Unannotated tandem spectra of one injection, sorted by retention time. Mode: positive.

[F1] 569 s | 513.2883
mz, I
85.100, 62.8
133.085, 100.0
316.301, 27.2
377.327, 36.1

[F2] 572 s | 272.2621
mz, I
104.070, 18.8
181.121, 100.0
199.072, 38.4
227.138, 50.2
230.094, 95.2
230.170, 35.8

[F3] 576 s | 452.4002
mz, I
71.087, 27.6
89.059, 32.6
191.108, 13.3
223.097, 16.8
225.074, 11.4
228.130, 10.6
239.148, 100.0
276.070, 28.9
279.134, 11.1
391.348, 5.4
435.366, 12.6

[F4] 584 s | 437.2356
mz, I
89.058, 20.4
209.156, 11.9
257.183, 14.3
307.173, 5.6
378.150, 15.6
396.185, 85.7
420.259, 36.9
421.347, 9.8
437.236, 100.0

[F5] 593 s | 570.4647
mz, I
89.057, 6.7
100.111, 25.8
133.085, 82.5
177.111, 17.6
201.108, 22.9
223.092, 13.2
247.050, 9.1
253.124, 11.1
283.173, 7.3
298.153, 12.3
327.199, 7.6
371.228, 100.0
372.231, 17.9
507.145, 4.7

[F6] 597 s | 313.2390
mz, I
69.071, 17.8
272.255, 10.2
313.236, 100.0

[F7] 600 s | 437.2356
mz, I
89.056, 10.8
209.114, 5.5
227.084, 8.5
239.149, 18.2
303.149, 5.0
396.190, 8.2
402.220, 3.3
437.232, 100.0

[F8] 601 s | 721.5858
mz, I
60.056, 7.7
97.103, 3.9
107.087, 3.3
184.071, 16.6
397.274, 100.0
472.902, 12.7
577.515, 6.9
721.577, 93.5

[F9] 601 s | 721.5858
mz, I
60.056, 13.2
102.986, 6.5
121.999, 3.2
361.267, 3.1
371.367, 4.8
397.273, 18.0
398.276, 3.0
656.982, 9.0
663.454, 3.3
679.480, 1.7
721.578, 100.0

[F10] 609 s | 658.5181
mz, I
89.060, 19.5
174.119, 6.7
265.165, 12.0
313.271, 26.4
346.193, 21.4
416.213, 12.9
441.267, 24.6
459.279, 100.0
597.343, 8.4
641.481, 10.5

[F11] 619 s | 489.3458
mz, I
105.071, 9.2
489.341, 100.0

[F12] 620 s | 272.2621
mz, I
104.069, 23.0
231.104, 15.7
272.259, 100.0

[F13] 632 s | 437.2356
mz, I
176.112, 9.0
209.118, 3.5
239.146, 17.4
330.109, 8.0
396.184, 9.0
419.257, 3.1
437.229, 100.0

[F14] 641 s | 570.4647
mz, I
73.064, 4.3
89.061, 100.0
91.052, 17.5
100.111, 6.0
109.103, 3.3
125.060, 13.1
126.060, 7.7
133.085, 95.8
135.080, 14.4
177.110, 18.4
316.289, 12.4
321.098, 6.8
334.954, 15.7
371.227, 48.4

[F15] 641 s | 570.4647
mz, I
76.076, 25.5
85.100, 17.0
89.058, 20.5
119.084, 9.8
125.059, 19.4
133.085, 17.9
135.080, 11.1
161.112, 21.9
175.108, 22.4
183.096, 14.6
201.113, 10.1
221.138, 5.6
371.228, 100.0
372.230, 10.0
415.200, 16.2
419.225, 4.2
495.263, 8.7
527.358, 2.1
553.425, 7.7
570.461, 44.7

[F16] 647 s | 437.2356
mz, I
85.027, 11.4
251.164, 12.0
299.348, 4.6
420.372, 14.4
437.229, 100.0

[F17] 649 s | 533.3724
mz, I
81.068, 9.1
87.045, 15.8
89.005, 17.2
125.059, 6.1
143.016, 13.2
371.227, 10.9
533.366, 100.0

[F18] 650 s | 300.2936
mz, I
104.070, 12.0
300.290, 100.0

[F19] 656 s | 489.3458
mz, I
123.115, 8.1
220.122, 4.5
230.082, 4.9
327.252, 5.6
392.341, 6.0
433.011, 3.4
447.381, 4.6
453.228, 3.4
489.340, 100.0

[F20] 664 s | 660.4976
mz, I
89.061, 5.3
131.069, 8.3
133.086, 8.4
134.088, 13.4
231.115, 4.6
253.147, 4.4
265.146, 8.3
363.291, 3.4
387.284, 9.9
493.254, 8.5
503.304, 14.6
643.456, 18.1
644.471, 5.8
660.490, 100.0

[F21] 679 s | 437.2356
mz, I
97.104, 4.5
183.096, 7.3
207.113, 3.4
209.123, 4.3
239.149, 30.4
437.232, 100.0

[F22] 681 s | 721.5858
mz, I
120.995, 8.2
327.203, 9.0
397.275, 100.0
398.272, 38.0
471.236, 40.9
661.171, 11.9

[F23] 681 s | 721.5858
mz, I
270.310, 3.1
371.351, 2.2
397.273, 10.6
471.234, 3.8
536.314, 3.2
704.366, 3.1
721.576, 100.0

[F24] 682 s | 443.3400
mz, I
175.091, 8.1
443.335, 100.0

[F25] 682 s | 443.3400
mz, I
225.123, 4.6
285.176, 6.8
383.231, 23.8
385.176, 6.7
426.119, 26.0
426.312, 4.1
443.337, 100.0

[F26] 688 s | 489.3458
mz, I
97.104, 7.3
167.032, 4.6
453.225, 1.9
489.340, 100.0

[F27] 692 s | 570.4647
mz, I
87.045, 21.7
89.060, 26.5
125.058, 13.1
133.084, 19.9
213.113, 10.8
298.345, 12.0
371.106, 5.2
371.227, 100.0
372.232, 11.3
429.247, 21.1
553.428, 32.6
570.459, 82.6

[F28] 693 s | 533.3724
mz, I
85.104, 5.2
115.021, 7.5
116.025, 9.1
143.016, 12.8
220.144, 17.0
533.366, 100.0

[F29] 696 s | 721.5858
mz, I
135.078, 7.4
155.105, 8.6
259.172, 4.8
397.276, 46.5
414.842, 1.8
420.223, 3.2
471.238, 7.3
517.287, 2.3
587.291, 3.5
663.448, 1.8
721.577, 100.0

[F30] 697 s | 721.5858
mz, I
347.294, 3.2
397.272, 6.5
445.232, 7.4
472.236, 3.3
589.340, 3.1
661.267, 11.3
717.155, 2.6
721.576, 100.0

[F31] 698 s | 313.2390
mz, I
62.059, 9.4
137.131, 5.2
272.260, 11.2
313.238, 100.0

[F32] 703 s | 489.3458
mz, I
165.054, 2.9
195.101, 5.7
281.096, 5.0
453.223, 10.8
471.414, 5.4
489.340, 100.0

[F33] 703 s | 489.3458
mz, I
89.058, 4.0
123.043, 3.6
140.145, 4.2
165.050, 3.6
231.090, 7.8
298.339, 3.7
323.274, 5.6
447.382, 3.6
453.215, 1.9
453.326, 2.8
473.329, 1.9
474.316, 11.2
489.339, 100.0

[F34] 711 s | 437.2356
mz, I
91.075, 63.6
209.120, 64.4
239.151, 100.0
274.046, 45.5
396.191, 82.6
421.350, 24.0

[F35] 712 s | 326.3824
mz, I
137.115, 12.1
165.087, 19.9
198.186, 10.9
210.119, 13.8
237.116, 4.3
308.293, 33.9
309.225, 7.2
326.380, 100.0

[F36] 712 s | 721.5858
mz, I
120.998, 5.8
133.087, 4.2
144.126, 7.3
347.287, 13.1
384.168, 9.1
397.275, 34.3
398.278, 7.3
721.578, 100.0

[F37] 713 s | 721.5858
mz, I
120.990, 2.6
205.156, 2.4
285.188, 3.4
334.248, 3.1
347.287, 3.0
397.272, 5.1
398.273, 6.5
472.237, 4.7
684.263, 4.1
704.654, 1.5
704.726, 6.6
721.576, 100.0

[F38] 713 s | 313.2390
mz, I
95.086, 42.3
179.141, 67.9
272.260, 100.0

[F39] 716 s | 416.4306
mz, I
175.109, 100.0
176.113, 32.8
339.325, 10.2

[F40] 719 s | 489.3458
mz, I
79.055, 2.3
173.093, 4.0
179.103, 3.0
195.101, 7.2
304.198, 5.9
447.386, 3.4
453.218, 4.0
475.378, 4.2
489.340, 100.0

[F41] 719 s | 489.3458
mz, I
111.116, 1.3
195.101, 3.4
237.110, 2.2
453.231, 1.7
480.797, 8.6
489.340, 100.0

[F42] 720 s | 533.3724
mz, I
89.005, 71.5
143.016, 51.0
144.022, 25.1
165.090, 63.9
329.216, 30.1
330.217, 100.0
402.029, 33.6
436.372, 44.6
474.801, 40.4
515.439, 17.8
516.416, 94.2
517.286, 47.4

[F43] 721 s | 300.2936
mz, I
62.060, 5.0
104.068, 13.6
177.114, 3.1
300.289, 100.0

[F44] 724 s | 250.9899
mz, I
67.053, 12.5
196.964, 9.1
205.082, 18.0
223.976, 100.0
233.191, 9.2
250.988, 38.7

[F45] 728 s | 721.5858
mz, I
60.067, 7.0
113.132, 4.9
313.223, 8.4
347.172, 31.9
347.289, 20.5
397.278, 70.2
398.278, 10.0
471.233, 17.4
721.577, 100.0

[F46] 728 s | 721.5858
mz, I
60.056, 2.6
259.155, 7.9
397.273, 6.0
471.238, 1.1
541.256, 4.2
665.311, 2.5
667.634, 3.9
721.579, 100.0

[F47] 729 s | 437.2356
mz, I
210.119, 20.1
239.149, 20.8
284.131, 3.7
437.231, 100.0

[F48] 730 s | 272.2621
mz, I
228.055, 10.7
272.259, 100.0

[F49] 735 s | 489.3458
mz, I
87.042, 12.1
121.050, 6.3
165.055, 8.0
195.104, 11.6
392.341, 9.8
454.364, 4.5
472.281, 6.0
489.339, 100.0

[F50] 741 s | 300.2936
mz, I
71.068, 9.9
71.096, 13.8
89.058, 19.9
133.085, 12.8
300.290, 100.0

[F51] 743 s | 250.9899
mz, I
223.975, 100.0
250.987, 12.9

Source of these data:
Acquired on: 6560 Q-TOF LC/MS
Preparation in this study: Lipid extraction of zebrafish liver; LC-MS/MS on an Agilent 6560 ion mobility Q-TOF, MS2 acquisition of pooled QC samples.
Study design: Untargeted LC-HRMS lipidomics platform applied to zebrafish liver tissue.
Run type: pooled QC
Study: Lipidomics of zebrafish liver tissues
Accession: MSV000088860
